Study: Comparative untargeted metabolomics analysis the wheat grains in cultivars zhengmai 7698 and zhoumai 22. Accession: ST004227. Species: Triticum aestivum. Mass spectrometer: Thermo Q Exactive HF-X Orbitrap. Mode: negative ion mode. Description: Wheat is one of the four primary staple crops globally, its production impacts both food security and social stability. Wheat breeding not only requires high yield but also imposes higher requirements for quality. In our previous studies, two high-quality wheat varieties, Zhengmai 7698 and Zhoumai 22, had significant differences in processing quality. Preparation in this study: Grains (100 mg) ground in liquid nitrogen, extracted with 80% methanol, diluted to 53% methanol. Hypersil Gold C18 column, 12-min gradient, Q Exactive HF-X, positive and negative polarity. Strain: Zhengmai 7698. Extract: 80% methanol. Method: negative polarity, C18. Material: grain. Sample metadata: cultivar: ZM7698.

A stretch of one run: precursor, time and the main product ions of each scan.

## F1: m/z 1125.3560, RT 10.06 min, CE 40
Peak, mz, int %
1, 79.9274, 20
2, 208.9358, 21
3, 214.8443, 22
4, 279.2389, 26
5, 300.9790, 100
6, 301.0239, 33
7, 347.2260, 26
8, 354.8951, 21
9, 515.9470, 23

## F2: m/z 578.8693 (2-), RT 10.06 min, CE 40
Peak, mz, int %
1, 102.9557, 100
2, 112.9846, 39
3, 170.9453, 12
4, 175.0415, 16
5, 213.3279, 16
6, 213.3652, 51
7, 221.6254, 16
8, 238.9321, 37
9, 297.2463, 14
10, 298.2491, 14
11, 300.9874, 21
12, 306.9198, 45
13, 374.9090, 14
14, 504.3465, 14

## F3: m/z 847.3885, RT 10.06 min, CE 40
Peak, mz, int %
1, 69.9901, 9
2, 91.0354, 8
3, 214.0854, 100
4, 214.1112, 30
5, 300.9774, 31
6, 353.4040, 8
7, 423.9542, 10
8, 747.4657, 8

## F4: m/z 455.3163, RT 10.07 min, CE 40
Peak, mz, int %
1, 109.0650, 71
2, 112.9846, 100
3, 114.9898, 27
4, 179.0360, 12
5, 180.9734, 13
6, 215.9316, 34
7, 215.9577, 81
8, 248.9614, 15
9, 250.9678, 33
10, 300.9951, 33
11, 301.2570, 15
12, 376.8626, 12
13, 411.3332, 31
14, 435.0004, 16

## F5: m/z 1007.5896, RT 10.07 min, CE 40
Peak, mz, int %
1, 83.0132, 12
2, 105.9755, 6
3, 149.0979, 8
4, 205.1605, 6
5, 213.7885, 11
6, 213.8136, 100
7, 221.1210, 23
8, 300.9927, 28
9, 333.1765, 9
10, 368.3102, 6
11, 726.6263, 6
12, 761.1074, 7
13, 1007.5933, 55

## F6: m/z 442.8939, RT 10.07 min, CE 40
Peak, mz, int %
1, 102.9557, 100
2, 109.0655, 17
3, 112.9846, 24
4, 136.0530, 19
5, 151.0755, 54
6, 152.0792, 27
7, 165.0546, 33
8, 170.9454, 14
9, 178.0643, 22
10, 179.0718, 19
11, 238.9317, 44
12, 301.0017, 27
13, 398.3134, 37
14, 399.3271, 31

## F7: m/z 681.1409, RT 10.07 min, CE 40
Peak, mz, int %
1, 140.1198, 10
2, 158.8607, 12
3, 300.9900, 100
4, 409.1933, 15
5, 434.1444, 10
6, 523.7344, 9
7, 529.3178, 12

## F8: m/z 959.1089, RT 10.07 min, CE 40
Peak, mz, int %
1, 119.0866, 12
2, 300.9961, 100
3, 503.9117, 12
4, 710.8937, 31

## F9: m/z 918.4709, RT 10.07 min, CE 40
Peak, mz, int %
1, 63.9828, 20
2, 255.2341, 31
3, 300.9271, 31
4, 300.9908, 100
5, 304.0755, 24
6, 528.1538, 25
7, 541.6908, 25
8, 763.2516, 27

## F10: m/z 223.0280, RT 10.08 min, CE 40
Peak, mz, int %
1, 74.9896, 9
2, 92.9951, 1
3, 93.0003, 2
4, 112.9856, 1
5, 116.9953, 1
6, 149.0088, 9
7, 150.9894, 1
8, 154.9937, 1
9, 182.9894, 1
10, 202.9958, 1
11, 206.9967, 4
12, 214.9010, 1
13, 214.9262, 4
14, 223.0281, 100

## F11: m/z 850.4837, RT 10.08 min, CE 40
Peak, mz, int %
1, 255.2359, 49
2, 300.9687, 62
3, 301.0050, 100
4, 310.2191, 52
5, 394.0071, 49
6, 714.5125, 51

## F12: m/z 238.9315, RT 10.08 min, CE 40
Peak, mz, int %
1, 74.9898, 5
2, 91.0209, 6
3, 93.0009, 1
4, 102.9556, 63
5, 112.9845, 6
6, 137.0242, 1
7, 149.0097, 3
8, 170.9444, 2
9, 178.9946, 2
10, 190.9948, 3
11, 195.0275, 1
12, 206.9977, 2
13, 218.9888, 3
14, 223.0280, 100

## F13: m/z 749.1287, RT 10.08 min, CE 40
Peak, mz, int %
1, 105.8481, 14
2, 300.9747, 100
3, 301.0161, 44
4, 324.2312, 15
5, 438.3892, 17
6, 711.1160, 28
7, 711.2352, 24

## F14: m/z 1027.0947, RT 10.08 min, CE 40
Peak, mz, int %
1, 242.1298, 37
2, 300.9684, 100
3, 301.0238, 55
4, 346.2516, 31
5, 369.2877, 35
6, 790.7613, 35

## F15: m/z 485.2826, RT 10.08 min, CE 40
Peak, mz, int %
1, 53.9196, 3
2, 62.9630, 4
3, 111.0806, 6
4, 112.9852, 1
5, 173.0833, 3
6, 229.1106, 2
7, 247.1208, 1
8, 255.2341, 5
9, 281.2433, 1
10, 300.9875, 7
11, 349.2315, 2
12, 453.2668, 1
13, 469.2498, 5
14, 485.2827, 100

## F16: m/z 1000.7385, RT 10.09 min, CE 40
Peak, mz, int %
1, 78.9580, 20
2, 152.9962, 6
3, 214.2605, 38
4, 232.9402, 3
5, 279.2329, 100
6, 300.9759, 9
7, 476.1561, 3
8, 483.3098, 3
9, 1000.7382, 72

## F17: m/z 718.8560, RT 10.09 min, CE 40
Peak, mz, int %
1, 256.2395, 16
2, 300.9935, 100
3, 711.2682, 15
4, 711.3907, 22

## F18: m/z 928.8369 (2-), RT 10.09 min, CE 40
Peak, mz, int %
1, 148.7032, 4
2, 213.3447, 6
3, 213.3673, 100
4, 264.3528, 4
5, 300.9755, 17
6, 301.0160, 9
7, 345.8667, 5
8, 723.7655, 5
9, 1087.5098, 5
10, 1347.3806, 6
11, 1774.4268, 5

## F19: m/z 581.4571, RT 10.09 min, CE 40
Peak, mz, int %
1, 104.9526, 33
2, 105.0223, 7
3, 112.9856, 16
4, 215.0623, 34
5, 215.0886, 37
6, 240.9310, 14
7, 255.2336, 9
8, 279.2329, 100
9, 297.2963, 7
10, 301.0019, 19
11, 308.9220, 13
12, 358.9962, 7
13, 535.5212, 28
14, 581.4562, 80

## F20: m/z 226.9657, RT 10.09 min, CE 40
Peak, mz, int %
1, 70.9982, 5
2, 86.9931, 6
3, 92.9952, 5
4, 102.9886, 9
5, 114.9875, 15
6, 130.9826, 71
7, 142.9939, 9
8, 158.9777, 100
9, 163.0005, 11
10, 178.9945, 10
11, 181.0729, 5
12, 206.9896, 10
13, 213.8506, 5
14, 213.8757, 43

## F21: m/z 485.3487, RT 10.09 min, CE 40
Peak, mz, int %
1, 53.9197, 47
2, 62.9636, 39
3, 78.9584, 19
4, 111.0804, 100
5, 112.9856, 23
6, 173.0834, 42
7, 213.8388, 41
8, 213.8780, 58
9, 229.1113, 26
10, 247.1220, 28
11, 255.2331, 76
12, 300.9808, 19
13, 453.2645, 25
14, 469.2489, 48

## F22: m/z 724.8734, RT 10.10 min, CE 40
Peak, mz, int %
1, 65.9509, 16
2, 112.9857, 53
3, 300.9899, 100
4, 316.9511, 26
5, 457.3629, 16
6, 710.5323, 16
7, 710.6525, 21
8, 719.3140, 15

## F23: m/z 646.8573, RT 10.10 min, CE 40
Peak, mz, int %
1, 52.1962, 5
2, 55.3441, 4
3, 62.4396, 12
4, 81.1854, 5
5, 213.7136, 100
6, 234.5211, 6
7, 300.9952, 27
8, 377.5885, 6

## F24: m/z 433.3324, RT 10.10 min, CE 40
Peak, mz, int %
1, 78.9578, 15
2, 85.0226, 3
3, 122.0379, 3
4, 152.9949, 28
5, 160.9770, 5
6, 284.9781, 7
7, 300.9698, 12
8, 301.0133, 12
9, 371.3395, 9
10, 389.3495, 6
11, 415.3222, 32
12, 433.3309, 100

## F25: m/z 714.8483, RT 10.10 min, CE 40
Peak, mz, int %
1, 78.9578, 32
2, 96.9686, 2
3, 152.9949, 39
4, 255.2021, 3
5, 255.2085, 2
6, 255.2328, 100
7, 279.2333, 4
8, 300.9700, 4
9, 301.0136, 4
10, 315.3520, 1
11, 458.2697, 4
12, 527.8769, 1
13, 710.1745, 2
14, 710.2884, 2

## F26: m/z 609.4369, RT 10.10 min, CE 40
Peak, mz, int %
1, 134.8851, 17
2, 251.7993, 21
3, 301.0024, 100
4, 400.3045, 20

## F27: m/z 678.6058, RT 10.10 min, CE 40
Peak, mz, int %
1, 300.9821, 68
2, 335.3374, 37
3, 381.3408, 27
4, 405.0286, 22
5, 678.6104, 100

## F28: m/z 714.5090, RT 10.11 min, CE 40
Peak, mz, int %
1, 78.9579, 26
2, 96.9689, 2
3, 99.1368, 1
4, 152.9950, 36
5, 255.2072, 2
6, 255.2330, 100
7, 279.2346, 4
8, 300.9903, 5
9, 327.8058, 1
10, 446.9637, 1
11, 458.2694, 3
12, 714.5080, 54

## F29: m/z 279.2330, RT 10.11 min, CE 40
Peak, mz, int %
1, 279.1636, 1
2, 279.1847, 3
3, 279.1997, 4
4, 279.2329, 100
5, 279.3300, 1

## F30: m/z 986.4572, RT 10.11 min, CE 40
Peak, mz, int %
1, 213.9622, 6
2, 213.9841, 100
3, 255.2358, 10
4, 300.9833, 24
5, 377.6614, 6
6, 821.1029, 6

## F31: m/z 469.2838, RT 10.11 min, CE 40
Peak, mz, int %
1, 55.0638, 3
2, 79.9566, 3
3, 96.9589, 37
4, 112.9846, 18
5, 248.9641, 5
6, 289.9585, 3
7, 300.9829, 18
8, 357.9095, 3
9, 374.2705, 2
10, 469.2840, 100

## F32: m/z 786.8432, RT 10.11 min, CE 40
Peak, mz, int %
1, 129.0229, 13
2, 183.8711, 12
3, 281.2522, 14
4, 300.9613, 22
5, 301.0027, 100
6, 314.8002, 13
7, 431.0821, 14
8, 630.2457, 15
9, 711.0754, 38

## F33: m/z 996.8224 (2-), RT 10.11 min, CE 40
Peak, mz, int %
1, 137.8071, 9
2, 213.7376, 68
3, 213.7636, 100
4, 300.9747, 34
5, 301.0161, 18
6, 419.6915, 10
7, 822.2438, 11
8, 955.7598, 10
9, 1088.9590, 11

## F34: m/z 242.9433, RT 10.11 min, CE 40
Peak, mz, int %
1, 118.9652, 14
2, 146.9603, 71
3, 160.9760, 4
4, 174.9193, 1
5, 174.9554, 100
6, 194.9879, 1
7, 202.9925, 1

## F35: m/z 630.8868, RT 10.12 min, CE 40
Peak, mz, int %
1, 60.9006, 12
2, 88.9560, 12
3, 140.1466, 13
4, 267.9448, 13
5, 300.9958, 100

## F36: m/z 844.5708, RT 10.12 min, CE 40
Peak, mz, int %
1, 75.1096, 14
2, 162.9213, 13
3, 197.8243, 13
4, 241.2186, 13
5, 300.9807, 100
6, 301.0226, 29
7, 466.8445, 17
8, 711.0673, 37

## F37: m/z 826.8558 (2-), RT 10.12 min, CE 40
Peak, mz, int %
1, 168.0419, 2
2, 173.8559, 1
3, 214.8313, 11
4, 214.8571, 2
5, 224.0684, 2
6, 255.2334, 1
7, 277.2180, 6
8, 279.1973, 3
9, 279.2330, 100
10, 281.2487, 8
11, 300.9783, 2
12, 301.0129, 1
13, 504.3119, 1
14, 766.5402, 82

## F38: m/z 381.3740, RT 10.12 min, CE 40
Peak, mz, int %
1, 96.9596, 8
2, 116.0710, 5
3, 146.9610, 7
4, 174.9569, 8
5, 176.9617, 7
6, 213.8005, 24
7, 213.8269, 31
8, 300.9673, 6
9, 301.0065, 8
10, 313.2795, 10
11, 335.3360, 9
12, 358.8866, 4
13, 360.9994, 4
14, 381.3783, 100

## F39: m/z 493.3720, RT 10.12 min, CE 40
Peak, mz, int %
1, 59.8934, 4
2, 78.9586, 5
3, 96.9595, 6
4, 112.9855, 13
5, 152.9944, 6
6, 174.9572, 7
7, 229.8973, 4
8, 248.9640, 6
9, 301.0045, 21
10, 351.2038, 11
11, 365.2217, 6
12, 425.2609, 11
13, 493.3731, 100

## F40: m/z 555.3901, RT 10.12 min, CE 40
Peak, mz, int %
1, 78.9584, 16
2, 99.0082, 17
3, 225.1163, 42
4, 255.2364, 47
5, 269.2507, 30
6, 270.2561, 42
7, 300.9827, 25
8, 301.0393, 18
9, 305.8481, 16
10, 495.3310, 77
11, 555.3932, 100

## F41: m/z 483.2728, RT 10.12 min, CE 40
Peak, mz, int %
1, 78.9585, 16
2, 112.9843, 68
3, 152.9948, 29
4, 255.2327, 98
5, 279.2327, 65
6, 301.0023, 22
7, 311.0206, 5
8, 347.1747, 4
9, 347.2196, 82
10, 394.0488, 4
11, 483.2723, 100

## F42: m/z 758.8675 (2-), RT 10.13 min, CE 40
Peak, mz, int %
1, 112.5373, 29
2, 126.1910, 33
3, 162.1186, 29
4, 204.2617, 29
5, 234.6001, 30
6, 255.2333, 49
7, 300.9694, 100
8, 301.0115, 81
9, 407.0126, 31
10, 412.2217, 29
11, 690.5071, 37
12, 710.5927, 54
13, 862.1454, 30
14, 1015.6366, 34

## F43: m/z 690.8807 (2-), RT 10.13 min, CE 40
Peak, mz, int %
1, 105.6275, 3
2, 106.4304, 4
3, 112.9844, 5
4, 125.0954, 6
5, 152.9951, 21
6, 158.9193, 3
7, 201.1129, 6
8, 255.2329, 100
9, 281.2500, 5
10, 300.9909, 39
11, 395.4734, 4
12, 405.7110, 4
13, 711.5708, 8

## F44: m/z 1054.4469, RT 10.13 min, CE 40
Peak, mz, int %
1, 148.1747, 25
2, 189.0468, 26
3, 300.9788, 100
4, 506.7572, 26
5, 619.1860, 26

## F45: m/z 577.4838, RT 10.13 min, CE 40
Peak, mz, int %
1, 78.9585, 9
2, 152.9970, 24
3, 174.9579, 29
4, 227.8228, 8
5, 281.2485, 61
6, 297.2433, 100
7, 300.9921, 40
8, 304.9178, 19
9, 509.2871, 92

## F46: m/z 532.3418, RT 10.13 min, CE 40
Peak, mz, int %
1, 54.0185, 4
2, 78.9585, 15
3, 168.0437, 5
4, 224.0712, 7
5, 300.9936, 40
6, 305.3722, 5
7, 307.2644, 100
8, 484.5648, 4
9, 532.3426, 50

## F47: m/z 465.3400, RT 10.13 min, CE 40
Peak, mz, int %
1, 142.1567, 4
2, 179.0727, 3
3, 213.1580, 4
4, 213.9529, 5
5, 213.9890, 16
6, 214.0295, 15
7, 300.9965, 6
8, 323.1711, 6
9, 337.1888, 9
10, 445.6683, 4
11, 465.3425, 100

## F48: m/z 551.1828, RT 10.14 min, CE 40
Peak, mz, int %
1, 112.0078, 6
2, 112.9845, 100
3, 128.9006, 5
4, 180.9730, 8
5, 255.2351, 11
6, 279.2333, 43
7, 288.3049, 6
8, 300.9649, 10
9, 301.0074, 27
10, 347.2206, 67
11, 415.2157, 8
12, 483.2806, 16

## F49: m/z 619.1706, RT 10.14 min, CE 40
Peak, mz, int %
1, 52.9891, 19
2, 112.9857, 33
3, 158.9973, 23
4, 300.9651, 33
5, 301.0065, 100
6, 320.0958, 18
7, 359.1992, 22

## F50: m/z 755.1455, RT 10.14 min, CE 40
Peak, mz, int %
1, 78.9582, 30
2, 98.0476, 14
3, 112.9857, 52
4, 150.0346, 16
5, 152.9966, 19
6, 248.9619, 28
7, 274.0564, 15
8, 279.2374, 59
9, 296.7667, 15
10, 300.9801, 100
11, 352.3461, 16
12, 681.3607, 17
13, 684.4106, 18
14, 710.4973, 25

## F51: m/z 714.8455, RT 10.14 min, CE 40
Peak, mz, int %
1, 78.9579, 32
2, 96.9686, 4
3, 152.9949, 38
4, 255.2071, 1
5, 255.2330, 100
6, 279.2332, 3
7, 300.9778, 7
8, 414.2982, 1
9, 458.2705, 3
10, 710.6119, 3

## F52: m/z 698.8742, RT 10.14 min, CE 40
Peak, mz, int %
1, 62.4178, 9
2, 62.9349, 6
3, 83.8265, 9
4, 101.2923, 8
5, 101.7768, 7
6, 116.7320, 8
7, 136.9066, 8
8, 189.6779, 8
9, 214.4820, 10
10, 214.5068, 100
11, 272.5470, 8
12, 331.8236, 7

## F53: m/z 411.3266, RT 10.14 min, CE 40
Peak, mz, int %
1, 109.0659, 5
2, 197.8626, 2
3, 215.1748, 3
4, 300.9800, 4
5, 350.9914, 3
6, 353.2890, 3
7, 355.3054, 4
8, 367.3032, 3
9, 395.2954, 16
10, 411.3272, 100

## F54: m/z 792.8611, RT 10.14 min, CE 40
Peak, mz, int %
1, 61.0861, 6
2, 112.9856, 13
3, 168.0245, 8
4, 214.1595, 100
5, 300.9873, 33
6, 743.7372, 8

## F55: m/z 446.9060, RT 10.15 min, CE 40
Peak, mz, int %
1, 118.9665, 4
2, 119.9401, 1
3, 133.8745, 1
4, 146.9603, 42
5, 160.9768, 1
6, 174.9554, 100
7, 186.9395, 2
8, 225.0082, 2
9, 242.9167, 1
10, 242.9433, 44
11, 257.8470, 1
12, 298.9911, 2
13, 300.9969, 7
14, 310.9367, 7

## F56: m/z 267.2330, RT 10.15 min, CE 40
Peak, mz, int %
1, 98.9552, 2
2, 115.9205, 1
3, 116.9962, 2
4, 140.9959, 2
5, 168.9917, 1
6, 178.9940, 3
7, 198.9813, 1
8, 199.0014, 2
9, 206.9886, 2
10, 216.9904, 3
11, 226.9962, 4
12, 247.0026, 5
13, 267.2331, 100

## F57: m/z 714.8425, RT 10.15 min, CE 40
Peak, mz, int %
1, 78.9579, 29
2, 96.9687, 2
3, 152.9949, 37
4, 255.2063, 1
5, 255.2330, 100
6, 279.2333, 4
7, 300.9758, 2
8, 301.0139, 1
9, 458.2707, 2

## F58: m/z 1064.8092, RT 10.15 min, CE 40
Peak, mz, int %
1, 89.9325, 11
2, 234.1751, 11
3, 239.8352, 12
4, 300.9877, 100
5, 327.1220, 12
6, 520.2742, 12
7, 709.7906, 20

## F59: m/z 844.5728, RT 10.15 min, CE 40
Peak, mz, int %
1, 128.9215, 7
2, 149.1697, 8
3, 149.9107, 7
4, 213.9478, 100
5, 213.9734, 25
6, 300.9728, 18
7, 301.0139, 11
8, 488.0667, 7
9, 541.8822, 8

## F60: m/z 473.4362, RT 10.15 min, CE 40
Peak, mz, int %
1, 58.9160, 9
2, 83.0499, 69
3, 125.0596, 56
4, 213.8753, 12
5, 213.9101, 22
6, 213.9485, 66
7, 213.9880, 14
8, 300.9944, 25
9, 357.3198, 22
10, 366.0677, 12
11, 429.3366, 100
